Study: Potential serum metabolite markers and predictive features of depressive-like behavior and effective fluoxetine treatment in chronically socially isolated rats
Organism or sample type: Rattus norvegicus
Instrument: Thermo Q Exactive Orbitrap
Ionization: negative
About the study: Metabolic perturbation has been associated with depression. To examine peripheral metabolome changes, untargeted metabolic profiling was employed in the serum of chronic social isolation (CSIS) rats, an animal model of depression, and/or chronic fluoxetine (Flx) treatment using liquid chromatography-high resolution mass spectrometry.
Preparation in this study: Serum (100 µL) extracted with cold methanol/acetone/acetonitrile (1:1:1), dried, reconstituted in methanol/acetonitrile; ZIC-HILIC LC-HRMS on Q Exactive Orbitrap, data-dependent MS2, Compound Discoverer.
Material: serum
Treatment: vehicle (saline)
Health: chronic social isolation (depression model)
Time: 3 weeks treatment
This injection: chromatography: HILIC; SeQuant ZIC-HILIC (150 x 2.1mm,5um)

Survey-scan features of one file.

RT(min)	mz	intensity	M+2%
9.19	91.9744	1.1e5	-
9.19	60.1492	8.4e4	-
9.24	255.2330	3.8e5	-
9.24	135.0860	2.7e5	-
9.24	720.3936	2.4e5	-
9.24	544.3181	2.2e5	-
9.24	154.0587	2.0e5	-
9.24	60.2615	9.8e4	-
9.24	110.0009	1.9e4	-
9.30	478.2937	3.1e5	-
9.30	466.2938	3.0e5	-
9.30	62.0389	3.1e4	-
9.35	196.8122	4.5e5	-
9.35	518.2821	4.5e5	-
9.35	197.7989	1.9e5	-
9.35	378.2413	1.8e5	-
9.35	553.3704	1.8e5	-
9.35	734.3651	9.7e4	-
9.40	497.0758	4.2e5	-
9.40	341.8941	4.0e5	-
9.40	207.8375	3.3e5	-
9.40	205.8402	3.2e5	-
9.40	80.9752	2.9e5	-
9.40	72.9432	2.7e5	-
9.40	248.0346	1.3e5	-
9.40	129.8684	7.1e4	-
9.46	570.2966	3.6e5	-
9.46	378.0363	1.3e5	-
9.46	343.8915	1.2e5	-
9.46	151.0411	5.5e4	-
9.51	321.0387	3.2e5	-
9.51	85.0299	3.1e5	-
9.51	323.0362	3.0e5	-
9.51	217.0161	3.0e5	-
9.51	305.9178	2.7e5	-
9.51	374.0421	2.6e5	-
9.51	376.0393	2.5e5	-
9.51	537.0453	1.6e5	-
9.51	216.9450	1.4e5	-
9.51	125.0256	1.3e5	-
9.51	610.2910	5.8e4	-
9.57	215.0505	4.6e5	-
9.57	89.0225	3.0e5	-
9.57	289.0690	2.8e5	-
9.57	165.0412	2.7e5	-
9.57	215.0676	1.6e5	-
9.57	215.0109	1.6e5	-
9.57	230.9972	1.4e5	-
9.57	215.0072	1.2e5	-
9.62	146.0834	3.6e5	-
9.62	96.9229	9.9e4	-
9.68	130.0885	3.5e5	-
9.68	292.1401	2.4e5	-
9.68	162.8335	1.8e5	-
9.68	209.0676	1.7e5	-
9.68	197.0226	1.7e5	-
9.68	160.8361	1.5e5	-
9.68	221.9025	1.4e5	-
9.68	328.1168	1.4e5	-
9.68	214.9466	1.4e5	-
9.68	170.8340	8.5e4	-
9.68	108.9032	6.8e4	-
9.68	135.8957	5.7e4	-
9.73	250.9762	3.6e5	-
9.73	74.9403	3.1e5	-
9.73	82.9545	3.0e5	-
9.73	203.7996	2.9e5	-
9.73	82.9723	2.8e5	-
9.73	108.9211	2.6e5	-
9.73	199.9710	2.5e5	-
9.73	153.8696	2.1e5	-
9.73	159.8462	2.0e5	-
9.73	136.8927	1.6e5	-
9.73	155.8668	1.2e5	-
9.73	168.8330	8.8e4	-
9.73	84.9516	8.6e4	-
9.73	158.0832	8.4e4	-
9.73	174.8402	8.0e4	-
9.73	213.0174	6.8e4	-
9.73	157.8639	4.4e4	-
9.79	464.9863	4.4e5	-
9.79	192.0806	4.3e5	-
9.79	460.9920	3.3e5	-
9.79	299.9855	3.0e5	-
9.79	305.9763	2.3e5	-
9.79	313.0973	1.9e5	-
9.84	202.1090	1.5e5	-
9.84	227.1041	1.3e5	-
9.84	209.8342	1.2e5	-
9.84	116.0366	4.6e4	-
9.90	219.8457	3.7e5	-
9.90	134.8662	3.7e5	-
9.90	221.8427	2.1e5	-
9.90	258.8189	1.8e5	-
9.90	256.8220	1.4e5	-
9.90	261.8128	1.2e5	-
9.90	253.8269	1.1e5	-
9.90	126.8822	9.7e4	-
9.90	199.0385	9.5e4	-
9.90	170.8715	7.3e4	-
